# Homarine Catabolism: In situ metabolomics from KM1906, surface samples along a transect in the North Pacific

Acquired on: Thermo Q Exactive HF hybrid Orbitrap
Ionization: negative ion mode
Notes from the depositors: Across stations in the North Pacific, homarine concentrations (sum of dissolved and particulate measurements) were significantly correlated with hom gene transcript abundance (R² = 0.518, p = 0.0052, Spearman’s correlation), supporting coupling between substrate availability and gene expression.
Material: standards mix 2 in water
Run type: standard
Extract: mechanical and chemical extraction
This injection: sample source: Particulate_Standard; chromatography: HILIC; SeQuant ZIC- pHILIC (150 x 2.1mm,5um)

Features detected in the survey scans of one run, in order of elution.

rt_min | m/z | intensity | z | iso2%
4.62 | 395.132 | 1.3e5 | - | -
4.64 | 288.072 | 3.2e5 | - | -
4.64 | 211.278 | 1.1e5 | - | -
4.64 | 165.019 | 7.6e4 | - | -
4.65 | 533.187 | 1.9e5 | - | -
4.65 | 306.070 | 1.3e5 | - | -
4.65 | 201.113 | 1.0e5 | - | -
4.67 | 329.086 | 2.1e5 | - | -
4.67 | 404.034 | 1.3e5 | - | -
4.67 | 471.943 | 1.1e5 | - | -
4.68 | 78.918 | 1.1e5 | - | -
4.71 | 117.928 | 1.3e5 | - | -
4.74 | 437.087 | 1.7e5 | - | -
4.76 | 114.935 | 1.7e5 | - | -
4.77 | 211.912 | 3.2e5 | - | -
4.77 | 212.235 | 2.1e5 | - | -
4.77 | 187.097 | 1.1e5 | - | -
4.79 | 117.055 | 3.1e5 | - | -
4.79 | 101.004 | 3.0e5 | - | -
4.79 | 269.249 | 9.4e4 | - | -
4.82 | 61.001 | 2.6e5 | - | -
4.82 | 101.098 | 8.9e4 | - | -
4.83 | 100.761 | 1.9e5 | - | -
4.83 | 274.990 | 1.3e5 | - | -
4.83 | 201.113 | 1.1e5 | - | -
4.85 | 210.932 | 1.3e5 | - | -
4.85 | 241.218 | 1.1e5 | - | -
4.86 | 339.200 | 1.7e5 | - | -
4.88 | 61.017 | 3.6e5 | - | -
4.89 | 128.034 | 3.8e5 | - | -
4.91 | 336.328 | 3.0e5 | - | -
4.91 | 336.899 | 1.6e5 | - | -
4.91 | 212.240 | 1.5e5 | - | -
4.92 | 174.954 | 1.5e5 | - | -
4.94 | 61.001 | 1.8e5 | - | -
4.94 | 310.902 | 1.5e5 | - | -
4.95 | 107.035 | 1.6e5 | - | -
4.97 | 212.876 | 1.8e5 | - | -
4.99 | 272.884 | 2.4e5 | - | -
4.99 | 337.907 | 1.2e5 | - | -
4.99 | 238.128 | 1.1e5 | - | -
5.02 | 227.058 | 3.5e5 | - | -
5.02 | 61.998 | 2.0e5 | - | -
5.03 | 141.000 | 3.5e5 | - | -
5.03 | 117.091 | 2.2e5 | - | -
5.03 | 249.970 | 1.9e5 | - | -
5.03 | 211.278 | 1.2e5 | - | -
5.05 | 208.934 | 3.5e5 | - | -
5.05 | 227.202 | 1.9e5 | - | -
5.06 | 100.929 | 2.4e5 | - | -
5.06 | 293.176 | 2.1e5 | - | -
5.06 | 129.091 | 2.0e5 | - | -
5.08 | 473.283 | 2.8e5 | - | -
5.08 | 114.935 | 2.4e5 | - | -
5.09 | 100.948 | 1.6e5 | - | -
5.09 | 86.024 | 1.3e5 | - | -
5.12 | 313.931 | 2.2e5 | - | -
5.14 | 336.899 | 2.0e5 | - | -
5.15 | 227.055 | 3.4e5 | - | -
5.15 | 74.993 | 3.0e5 | - | -
5.15 | 173.957 | 2.5e5 | - | -
5.17 | 61.115 | 1.5e5 | - | -
5.18 | 286.912 | 1.8e5 | - | -
5.20 | 101.099 | 1.7e5 | - | -
5.21 | 61.001 | 2.5e5 | - | -
5.24 | 274.990 | 2.7e5 | - | -
5.24 | 212.236 | 1.7e5 | - | -
5.26 | 228.070 | 2.3e5 | - | -
5.26 | 239.140 | 1.6e5 | - | -
5.27 | 100.949 | 2.0e5 | - | -
5.29 | 100.985 | 1.5e5 | - | -
5.30 | 227.057 | 3.6e5 | - | -
5.30 | 95.975 | 2.1e5 | - | -
5.32 | 104.031 | 2.1e5 | - | -
5.32 | 249.970 | 1.9e5 | - | -
5.33 | 258.921 | 2.2e5 | - | -
5.36 | 274.990 | 2.4e5 | - | -
5.36 | 129.091 | 2.1e5 | - | -
5.36 | 171.138 | 2.0e5 | - | -
5.36 | 84.016 | 1.6e5 | - | -
5.41 | 117.091 | 2.2e5 | - | -
5.41 | 123.947 | 1.4e5 | - | -
5.41 | 210.932 | 1.4e5 | - | -
5.44 | 211.912 | 2.8e5 | - | -
5.46 | 286.912 | 1.7e5 | - | -
5.50 | 99.008 | 2.1e5 | - | -
5.53 | 215.010 | 2.0e5 | - | -
5.54 | 77.968 | 3.3e5 | - | -
5.54 | 171.138 | 2.3e5 | - | -
5.57 | 114.935 | 2.6e5 | - | -
5.59 | 227.052 | 3.1e5 | - | -
5.59 | 74.032 | 1.4e5 | - | -
5.60 | 61.017 | 2.5e5 | - | -
5.62 | 372.105 | 2.7e5 | - | -
5.62 | 227.202 | 1.9e5 | - | -
5.62 | 293.176 | 1.6e5 | - | -
5.65 | 265.044 | 3.4e5 | - | -
5.65 | 100.929 | 2.6e5 | - | -
5.65 | 228.070 | 1.3e5 | - | -
5.68 | 195.906 | 2.0e5 | - | -
